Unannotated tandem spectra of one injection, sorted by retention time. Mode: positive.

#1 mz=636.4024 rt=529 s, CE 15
> 89.0609 12,
> 493.3057 9,
> 498.2990 7,
> 509.2539 9,
> 556.0339 7,
> 567.3466 7,
> 568.3359 8,
> 570.3640 12,
> 577.3604 7,
> 593.0350 9,
> 595.9490 8,
> 600.8475 9,
> 600.8809 7,
> 607.7119 7,
> 616.7009 7,
> 618.3744 7,
> 618.6340 9,
> 622.3865 7,
> 622.6319 7,
> 623.3688 11,
> 629.5634 7,
> 636.4018 1000

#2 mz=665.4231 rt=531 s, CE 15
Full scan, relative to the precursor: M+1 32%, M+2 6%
> 665.3648 6,
> 665.4229 1000,
> 665.7460 6

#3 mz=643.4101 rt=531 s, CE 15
> 641.7307 7,
> 643.4102 1000

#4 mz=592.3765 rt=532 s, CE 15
> 301.1583 5,
> 533.2679 8,
> 572.9454 5,
> 573.3500 6,
> 575.6036 6,
> 592.3765 1000

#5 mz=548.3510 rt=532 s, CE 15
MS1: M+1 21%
> 184.0751 7,
> 529.6658 8,
> 548.3503 1000

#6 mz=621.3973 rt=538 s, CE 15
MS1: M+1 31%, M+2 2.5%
> 621.3971 1000,
> 621.6257 6,
> 621.7181 5

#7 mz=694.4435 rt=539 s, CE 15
> 693.9365 7,
> 694.0875 9,
> 694.4438 1000,
> 694.7549 10,
> 694.7698 11

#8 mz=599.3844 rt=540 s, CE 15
> 597.7032 11,
> 599.3841 1000

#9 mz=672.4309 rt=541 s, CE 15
> 672.0020 5,
> 672.4311 1000

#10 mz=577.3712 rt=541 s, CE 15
> 577.3712 1000,
> 577.4678 5,
> 577.7697 7,
> 577.8437 13

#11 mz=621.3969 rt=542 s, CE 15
> 89.0596 7,
> 403.2440 6,
> 422.2510 5,
> 529.8200 6,
> 563.3056 6,
> 578.2812 6,
> 589.1271 5,
> 597.6960 10,
> 603.8947 6,
> 607.1631 6,
> 607.6534 7,
> 612.3657 9,
> 621.3954 1000

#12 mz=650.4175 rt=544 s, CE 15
> 650.0726 15,
> 650.3657 6,
> 650.4178 1000,
> 650.7336 13

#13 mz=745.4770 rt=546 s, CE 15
> 724.4547 6,
> 731.0822 5,
> 745.4774 1000

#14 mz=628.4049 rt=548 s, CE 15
> 618.6605 5,
> 628.4047 1000

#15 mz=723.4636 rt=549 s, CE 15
> 89.0591 9,
> 709.4397 7,
> 710.6281 5,
> 723.4637 1000

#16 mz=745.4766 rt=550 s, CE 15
> 89.0601 28,
> 133.0864 11,
> 369.9727 9,
> 446.2910 6,
> 582.3530 8,
> 661.3964 6,
> 665.6982 6,
> 674.6065 9,
> 686.4171 11,
> 723.1084 6,
> 724.2020 6,
> 724.4422 8,
> 725.1164 7,
> 727.4581 7,
> 728.2003 10,
> 733.2536 11,
> 733.4375 6,
> 734.0466 7,
> 734.4485 6,
> 738.7589 7,
> 743.8007 8,
> 745.4769 1000

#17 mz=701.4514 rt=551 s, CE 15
> 89.0596 6,
> 184.0723 12,
> 680.4204 8,
> 680.7619 7,
> 701.4511 1000

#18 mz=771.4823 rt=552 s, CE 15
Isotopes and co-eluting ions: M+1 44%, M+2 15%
> 685.3741 14,
> 771.4823 1000

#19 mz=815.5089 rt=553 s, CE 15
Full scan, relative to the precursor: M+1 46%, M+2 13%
> 184.0733 6,
> 729.3945 8,
> 729.4118 7,
> 815.5082 1000

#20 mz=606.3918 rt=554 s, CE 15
> 489.2961 6,
> 587.2222 6,
> 592.1175 5,
> 592.8694 5,
> 596.2599 6,
> 606.3912 1000

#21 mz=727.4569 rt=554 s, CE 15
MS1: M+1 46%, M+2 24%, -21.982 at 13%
> 641.3478 21,
> 642.3489 7,
> 727.4562 1000

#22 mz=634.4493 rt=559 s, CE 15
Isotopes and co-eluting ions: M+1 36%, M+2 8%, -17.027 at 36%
> 89.0601 893,
> 121.0644 263,
> 133.0859 637,
> 135.0807 246,
> 158.0936 362,
> 247.2048 1000,
> 291.2296 500,
> 315.1790 301,
> 561.9297 366,
> 592.8636 286,
> 607.7001 267,
> 612.0474 259,
> 612.3492 254,
> 617.4224 792,
> 618.4297 381,
> 621.7847 290,
> 624.9550 275,
> 625.3504 377,
> 626.2236 288,
> 632.8797 261,
> 632.8906 309,
> 634.4457 789

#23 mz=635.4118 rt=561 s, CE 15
> 133.0860 7,
> 247.2066 6,
> 359.2053 9,
> 461.2758 5,
> 502.2979 5,
> 519.3080 7,
> 522.7062 7,
> 558.9650 6,
> 586.3610 6,
> 586.5134 6,
> 592.3788 6,
> 607.3903 5,
> 616.3826 5,
> 621.3793 5,
> 621.9830 10,
> 622.3840 14,
> 625.1796 6,
> 625.5779 5,
> 626.8688 6,
> 627.0549 6,
> 631.3713 7,
> 635.4118 1000

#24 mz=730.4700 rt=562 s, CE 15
> 89.0605 21,
> 184.0742 17,
> 428.2558 12,
> 621.2183 8,
> 639.4004 11,
> 684.4304 16,
> 684.7567 8,
> 695.4380 10,
> 703.4174 10,
> 709.5593 8,
> 710.1032 17,
> 710.4433 10,
> 712.9294 15,
> 713.2031 9,
> 714.4456 8,
> 716.0527 9,
> 716.4519 16,
> 718.4528 17,
> 718.6401 10,
> 720.5954 8,
> 722.4478 9,
> 730.4713 1000

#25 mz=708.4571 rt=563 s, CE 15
> 89.0602 18,
> 133.0855 18,
> 593.9889 10,
> 602.3593 7,
> 618.5894 6,
> 621.3820 8,
> 669.4111 6,
> 677.4089 15,
> 679.3776 9,
> 681.4131 8,
> 685.7614 7,
> 688.2614 9,
> 689.0978 8,
> 695.0342 10,
> 695.4326 8,
> 697.0641 9,
> 698.2236 13,
> 698.4324 11,
> 700.4344 7,
> 704.0925 6,
> 706.8374 10,
> 708.4584 1000

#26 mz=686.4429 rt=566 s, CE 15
> 89.0599 31,
> 133.0845 10,
> 359.2044 9,
> 430.0404 8,
> 446.2737 8,
> 461.2768 8,
> 467.2950 7,
> 487.2769 7,
> 529.8193 7,
> 534.3177 12,
> 563.3323 7,
> 578.7615 7,
> 581.8480 8,
> 669.9236 13,
> 670.4092 8,
> 671.2661 8,
> 674.6141 8,
> 675.9112 8,
> 677.7559 9,
> 680.1868 11,
> 681.8039 9,
> 686.4464 1000

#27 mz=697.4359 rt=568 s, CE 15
> 89.0610 35,
> 177.1126 26,
> 373.2200 29,
> 418.2491 29,
> 630.3593 25,
> 645.0573 26,
> 655.6459 28,
> 656.3960 25,
> 664.4053 34,
> 664.4393 44,
> 664.9292 29,
> 671.5991 25,
> 675.0897 28,
> 676.5521 26,
> 680.5952 25,
> 683.4324 68,
> 683.6176 51,
> 685.5906 26,
> 686.6151 29,
> 687.9246 26,
> 689.2782 27,
> 697.4448 1000

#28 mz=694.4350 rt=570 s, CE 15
> 89.0608 155,
> 133.0845 90,
> 345.1914 73,
> 358.2129 84,
> 446.0737 84,
> 607.3600 80,
> 608.3701 91,
> 614.6217 104,
> 653.6847 76,
> 665.3962 106,
> 668.9092 115,
> 676.2084 145,
> 680.4301 154,
> 683.0130 72,
> 683.0724 83,
> 683.4101 86,
> 683.8139 71,
> 689.8876 92,
> 692.4628 97,
> 692.7769 83,
> 694.4254 1000,
> 694.4412 872

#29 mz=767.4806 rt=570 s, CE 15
> 89.0603 89,
> 133.0853 29,
> 199.0929 35,
> 673.8806 28,
> 710.9436 31,
> 734.4423 37,
> 738.9460 29,
> 739.1218 34,
> 739.4526 68,
> 750.3536 27,
> 753.4482 32,
> 755.3550 29,
> 756.4544 43,
> 756.4719 50,
> 756.6318 28,
> 756.6631 30,
> 756.6750 41,
> 756.8779 33,
> 757.9580 30,
> 760.2128 41,
> 763.6005 32,
> 767.4802 1000

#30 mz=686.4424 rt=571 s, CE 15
> 89.0601 47,
> 133.0861 19,
> 177.1117 20,
> 472.2890 18,
> 487.2722 41,
> 487.2864 34,
> 488.2815 19,
> 499.1599 23,
> 546.3484 43,
> 547.3485 20,
> 549.3494 19,
> 552.8245 17,
> 579.3362 16,
> 661.3990 19,
> 665.4178 27,
> 668.6838 19,
> 670.7584 17,
> 677.7325 18,
> 678.5851 19,
> 680.3928 18,
> 684.7667 22,
> 686.4465 1000

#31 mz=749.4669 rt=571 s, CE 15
> 89.0602 206,
> 133.0863 84,
> 199.0959 64,
> 269.1499 68,
> 359.2067 70,
> 459.4694 88,
> 487.2838 83,
> 495.8039 112,
> 516.3106 101,
> 554.2080 71,
> 568.9491 77,
> 703.4370 66,
> 721.1241 74,
> 725.4378 94,
> 727.6914 66,
> 736.2501 77,
> 738.8516 133,
> 739.1191 75,
> 739.4592 63,
> 740.4310 64,
> 744.9894 64,
> 749.4662 1000

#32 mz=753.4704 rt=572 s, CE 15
> 89.0600 106,
> 133.0864 80,
> 177.1117 45,
> 184.0728 78,
> 417.2436 42,
> 487.2747 56,
> 519.3162 37,
> 526.3145 41,
> 612.0580 38,
> 636.8785 40,
> 658.4033 39,
> 725.7728 60,
> 738.7054 38,
> 738.7202 41,
> 739.4533 87,
> 742.4514 42,
> 744.1277 35,
> 744.6205 37,
> 751.9560 38,
> 753.4753 1000

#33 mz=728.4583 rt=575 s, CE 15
> 89.0586 143,
> 89.0620 133,
> 630.5688 117,
> 651.3870 136,
> 675.4104 148,
> 701.2303 215,
> 709.4514 136,
> 712.2018 142,
> 713.6877 123,
> 717.7647 157,
> 718.5754 119,
> 726.9384 185,
> 728.4664 1000

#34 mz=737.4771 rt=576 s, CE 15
> 89.0604 68,
> 199.0925 39,
> 593.3590 34,
> 606.3780 32,
> 647.3840 35,
> 670.7352 37,
> 677.7535 35,
> 707.4353 36,
> 708.7863 33,
> 709.4361 44,
> 712.2440 40,
> 713.4910 35,
> 721.6558 40,
> 724.2879 33,
> 724.4418 37,
> 724.4886 33,
> 725.1008 35,
> 727.2586 37,
> 727.6479 49,
> 728.4723 33,
> 729.4592 41,
> 737.4776 1000

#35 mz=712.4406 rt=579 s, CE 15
> 89.0597 66,
> 461.2825 36,
> 526.3150 34,
> 541.8262 36,
> 651.3992 35,
> 660.4186 32,
> 680.4266 38,
> 685.0917 35,
> 690.1642 32,
> 697.9450 45,
> 700.2621 44,
> 700.6289 60,
> 700.8392 32,
> 701.0300 37,
> 703.8497 36,
> 704.0076 32,
> 712.4390 1000

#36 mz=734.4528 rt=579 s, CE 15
> 89.0596 143,
> 184.0744 162,
> 417.2433 80,
> 528.3226 62,
> 577.3549 71,
> 695.4274 72,
> 696.9547 89,
> 709.0537 58,
> 712.1011 71,
> 716.4553 92,
> 716.6932 73,
> 716.9548 77,
> 717.1971 68,
> 721.2432 58,
> 721.4490 66,
> 721.9305 64,
> 724.0435 58,
> 724.1083 59,
> 724.4456 122,
> 732.8445 118,
> 732.8602 105,
> 734.4540 1000

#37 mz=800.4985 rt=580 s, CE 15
> 89.0602 80,
> 133.0859 57,
> 729.6234 53,
> 738.8559 60,
> 769.6700 50,
> 770.6740 43,
> 771.4767 66,
> 773.3013 45,
> 775.8253 46,
> 785.6782 41,
> 786.4931 40,
> 788.4888 96,
> 788.7092 61,
> 788.8893 71,
> 789.2908 41,
> 792.4728 45,
> 798.8063 47,
> 800.4957 1000

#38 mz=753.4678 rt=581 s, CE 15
> 87.0445 28,
> 89.0606 68,
> 646.7203 26,
> 683.4167 25,
> 695.4222 27,
> 721.2640 36,
> 721.6390 46,
> 726.8235 26,
> 733.2288 25,
> 739.0561 42,
> 739.4558 29,
> 741.4508 29,
> 741.4681 33,
> 741.6210 36,
> 741.6674 33,
> 741.8551 38,
> 742.0600 34,
> 744.4390 29,
> 751.7432 35,
> 751.8071 43,
> 751.9545 26,
> 753.4628 1000

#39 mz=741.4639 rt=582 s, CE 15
> 89.0602 58,
> 184.0735 36,
> 417.2473 47,
> 582.7733 39,
> 680.4153 34,
> 687.8001 38,
> 721.6620 32,
> 723.4696 35,
> 727.0493 40,
> 727.2612 39,
> 727.7147 40,
> 730.4563 58,
> 731.6054 29,
> 731.7832 31,
> 731.9481 33,
> 734.1207 32,
> 739.9504 41,
> 741.4569 1000

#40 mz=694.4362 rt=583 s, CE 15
> 89.0595 62,
> 448.2600 49,
> 643.3964 38,
> 655.0404 33,
> 658.4165 39,
> 670.7148 35,
> 670.9174 40,
> 672.0140 40,
> 672.1337 40,
> 674.4206 63,
> 674.7495 41,
> 677.9205 31,
> 680.1758 33,
> 680.4265 85,
> 683.0923 38,
> 683.2196 45,
> 683.8232 37,
> 685.2546 94,
> 685.4182 52,
> 685.5931 80,
> 692.8597 55,
> 694.4403 1000

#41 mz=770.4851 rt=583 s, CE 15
> 89.0596 267,
> 184.0760 239,
> 345.1861 153,
> 462.0305 136,
> 607.3660 186,
> 623.3745 136,
> 636.8845 156,
> 707.4434 165,
> 709.7717 187,
> 731.2093 303,
> 736.2607 139,
> 737.1638 135,
> 741.8470 148,
> 744.6588 188,
> 756.4669 157,
> 757.4606 193,
> 757.6558 215,
> 763.4603 146,
> 768.0704 146,
> 768.7345 148,
> 768.8799 218,
> 770.4769 1000

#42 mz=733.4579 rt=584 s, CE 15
> 89.0587 131,
> 89.0621 134,
> 184.0727 193,
> 184.0772 129,
> 685.5884 131,
> 689.7598 144,
> 713.1027 135,
> 722.2382 139,
> 723.9554 130,
> 724.6132 176,
> 724.6907 131,
> 724.8732 131,
> 724.9424 179,
> 725.4365 227,
> 731.9437 256,
> 733.4473 1000,
> 733.4625 912

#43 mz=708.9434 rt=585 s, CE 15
> 89.0600 184,
> 133.0869 250,
> 430.2742 131,
> 519.3275 128,
> 558.6667 141,
> 575.8509 203,
> 590.1129 163,
> 612.3764 147,
> 669.0068 182,
> 674.4200 144,
> 675.4133 212,
> 680.4238 152,
> 685.7605 167,
> 687.2667 143,
> 694.8279 165,
> 695.0287 276,
> 698.0298 284,
> 700.1020 133,
> 700.6001 128,
> 701.7126 135,
> 702.8766 156,
> 708.9456 1000

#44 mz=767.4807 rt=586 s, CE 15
> 89.0600 104,
> 133.0849 91,
> 159.1386 71,
> 709.4355 145,
> 726.6521 65,
> 727.4579 68,
> 733.0615 66,
> 737.4681 72,
> 739.0480 71,
> 741.4689 104,
> 744.9576 91,
> 747.2860 67,
> 747.8060 72,
> 748.4537 81,
> 749.7305 75,
> 753.4506 133,
> 753.4741 119,
> 753.8632 103,
> 756.4619 84,
> 758.4648 99,
> 765.9652 114,
> 767.4843 1000

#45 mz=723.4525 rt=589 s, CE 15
> 89.0608 128,
> 387.2278 100,
> 519.3096 69,
> 594.2469 95,
> 683.4236 79,
> 689.0223 108,
> 695.2501 77,
> 700.5493 86,
> 703.3057 73,
> 709.4307 135,
> 709.6330 162,
> 709.6937 75,
> 709.8250 69,
> 709.8418 132,
> 712.2632 77,
> 712.4337 105,
> 713.1832 99,
> 714.5131 80,
> 715.2435 76,
> 716.1117 76,
> 723.4515 1000

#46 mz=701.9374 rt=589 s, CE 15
> 89.0603 463,
> 184.0720 889,
> 373.2231 384,
> 605.1273 229,
> 641.0508 232,
> 661.6692 268,
> 665.4047 290,
> 668.2192 238,
> 680.4119 233,
> 689.8400 463,
> 690.4188 402,
> 695.0905 512,
> 696.0532 228,
> 701.9363 1000

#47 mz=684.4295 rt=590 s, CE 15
> 89.0604 388,
> 133.0885 447,
> 411.2475 350,
> 431.2571 302,
> 461.2739 311,
> 490.2955 287,
> 508.8090 382,
> 601.4307 293,
> 616.7080 294,
> 636.8175 297,
> 646.4008 320,
> 654.5565 306,
> 656.9956 307,
> 663.8929 407,
> 669.1512 323,
> 671.8094 409,
> 676.6929 335,
> 677.4161 394,
> 678.2130 409,
> 682.9200 377,
> 684.4218 730,
> 684.4371 1000

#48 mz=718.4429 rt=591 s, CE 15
> 89.0611 228,
> 359.1996 86,
> 634.6416 99,
> 684.1641 96,
> 694.8319 122,
> 695.2493 91,
> 697.4336 101,
> 701.4116 105,
> 701.4519 94,
> 705.4374 86,
> 706.4399 197,
> 706.6513 177,
> 707.4339 129,
> 709.6066 201,
> 710.3011 109,
> 710.4316 90,
> 711.4391 109,
> 716.9356 111,
> 718.4463 1000

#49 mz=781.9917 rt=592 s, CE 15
> 86.0963 105,
> 89.0603 33,
> 124.9993 62,
> 184.0734 1000,
> 185.0779 47,
> 476.2872 23,
> 499.7788 30,
> 577.5145 23,
> 599.5012 24,
> 652.3861 27,
> 724.4935 22,
> 738.4628 25,
> 746.9597 30,
> 750.4554 35,
> 751.8633 24,
> 760.8074 23,
> 767.7266 42,
> 770.6504 30,
> 770.8073 43,
> 771.3024 32,
> 771.4677 32,
> 781.9884 218

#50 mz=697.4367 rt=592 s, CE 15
> 89.0607 60,
> 470.4812 46,
> 497.3081 49,
> 525.3237 80,
> 531.0678 74,
> 543.3347 48,
> 607.3589 59,
> 610.0291 58,
> 613.3506 76,
> 617.8842 54,
> 629.1437 45,
> 632.9890 74,
> 665.4089 60,
> 670.4187 48,
> 681.0709 45,
> 682.5468 89,
> 684.2194 53,
> 687.9282 93,
> 690.3964 57,
> 695.4365 50,
> 695.9214 49,
> 697.4377 1000

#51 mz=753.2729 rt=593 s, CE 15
> 89.0605 269,
> 133.0870 120,
> 537.9975 142,
> 622.5101 128,
> 680.4243 121,
> 720.4302 101,
> 724.4546 105,
> 727.2419 120,
> 730.9609 137,
> 736.0558 105,
> 737.4626 109,
> 739.2499 275,
> 739.4606 138,
> 743.6492 169,
> 743.8010 110,
> 744.4698 100,
> 751.6416 117,
> 753.2761 1000

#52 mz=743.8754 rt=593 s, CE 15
> 59.0497 652,
> 89.0606 878,
> 184.0742 834,
> 373.2214 751,
> 375.1967 850,
> 467.2843 644,
> 524.6556 747,
> 621.4910 599,
> 699.8265 923,
> 704.1606 627,
> 712.6091 902,
> 715.4468 747,
> 719.9081 648,
> 724.4340 732,
> 730.0430 1000,
> 732.1161 952,
> 733.6743 708,
> 734.6105 614,
> 736.2946 678,
> 742.2715 880

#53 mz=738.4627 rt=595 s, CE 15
> 654.1887 89,
> 688.1642 58,
> 694.7697 76,
> 695.4288 61,
> 697.9342 107,
> 702.1468 77,
> 707.2524 62,
> 712.1093 76,
> 715.0407 112,
> 715.0885 84,
> 716.9338 71,
> 717.4376 65,
> 719.4410 65,
> 726.8549 68,
> 727.6359 66,
> 728.4468 60,
> 728.6210 75,
> 728.7935 100,
> 729.6183 69,
> 730.1315 102,
> 730.7385 69,
> 738.4575 1000

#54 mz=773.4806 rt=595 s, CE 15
> 133.0865 62,
> 623.3610 62,
> 669.6127 75,
> 702.4402 70,
> 739.2540 72,
> 739.6642 74,
> 747.8646 103,
> 750.0203 90,
> 757.2175 97,
> 758.9907 63,
> 759.6549 80,
> 760.2433 65,
> 761.1223 79,
> 761.4664 131,
> 761.5770 67,
> 761.8768 86,
> 762.0856 67,
> 764.8621 82,
> 771.7410 82,
> 771.9798 84,
> 773.4700 558,
> 773.4874 1000

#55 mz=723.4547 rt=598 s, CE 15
> 103.0760 52,
> 133.0864 60,
> 519.9580 51,
> 640.0679 72,
> 668.0858 48,
> 669.7554 55,
> 672.4127 87,
> 673.2641 53,
> 697.2560 47,
> 697.4299 79,
> 699.9197 48,
> 703.2979 58,
> 703.4398 71,
> 704.4303 50,
> 706.1943 56,
> 709.4482 69,
> 712.7906 67,
> 712.9729 51,
> 714.4430 57,
> 715.8808 49,
> 721.9440 75,
> 723.4521 1000

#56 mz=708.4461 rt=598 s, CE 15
> 89.0599 354,
> 538.6594 258,
> 544.8612 258,
> 660.9026 311,
> 677.2636 258,
> 679.8223 312,
> 680.0209 246,
> 685.4186 364,
> 687.6890 436,
> 688.5518 255,
> 691.9218 327,
> 692.2315 309,
> 695.0374 302,
> 695.6199 264,
> 697.4382 643,
> 697.6360 1000,
> 697.7587 638,
> 697.8376 244,
> 698.0421 297,
> 705.3954 275,
> 708.4366 562,
> 708.4561 323

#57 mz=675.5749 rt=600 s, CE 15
> 89.0608 500,
> 133.0859 453,
> 179.1178 478,
> 261.9176 418,
> 435.2673 324,
> 556.9428 352,
> 558.8411 360,
> 563.3452 618,
> 596.3549 352,
> 596.3657 444,
> 597.0324 378,
> 629.2184 369,
> 634.9520 375,
> 639.0924 326,
> 651.7410 378,
> 653.0654 326,
> 662.2224 368,
> 662.6039 363,
> 663.0148 320,
> 665.5745 516,
> 665.9479 533,
> 675.5731 1000

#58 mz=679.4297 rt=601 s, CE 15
> 89.0609 260,
> 408.7670 225,
> 475.2894 258,
> 489.3045 343,
> 533.3381 268,
> 563.6860 227,
> 588.9648 382,
> 593.3595 323,
> 622.1882 266,
> 627.1689 270,
> 631.2027 227,
> 636.6803 268,
> 639.0729 285,
> 655.9745 378,
> 656.0774 223,
> 660.0851 258,
> 663.9099 487,
> 666.8942 295,
> 669.4214 252,
> 670.7543 270,
> 675.2504 235,
> 679.4335 1000

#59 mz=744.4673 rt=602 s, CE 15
> 133.0868 160,
> 549.3389 112,
> 613.3829 114,
> 620.7338 126,
> 651.1417 152,
> 651.3571 122,
> 688.6205 141,
> 696.3202 113,
> 701.9555 148,
> 709.2355 144,
> 709.4215 114,
> 710.3782 113,
> 712.3084 128,
> 717.8454 115,
> 719.4362 303,
> 721.9538 145,
> 727.4542 173,
> 730.2537 149,
> 733.9352 149,
> 736.4447 116,
> 739.1903 180,
> 744.4673 1000

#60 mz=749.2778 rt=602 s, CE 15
> 504.5720 162,
> 645.1404 168,
> 705.4341 173,
> 718.4636 183,
> 735.8572 178,
> 738.6146 177,
> 738.6638 312,
> 738.7991 295,
> 738.9574 384,
> 739.4586 178,
> 741.2943 333,
> 747.1210 161,
> 747.2681 196,
> 747.4563 282,
> 747.4724 262,
> 747.6643 1000,
> 747.7406 311,
> 749.2796 328

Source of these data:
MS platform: Waters SYNAPT G2-S
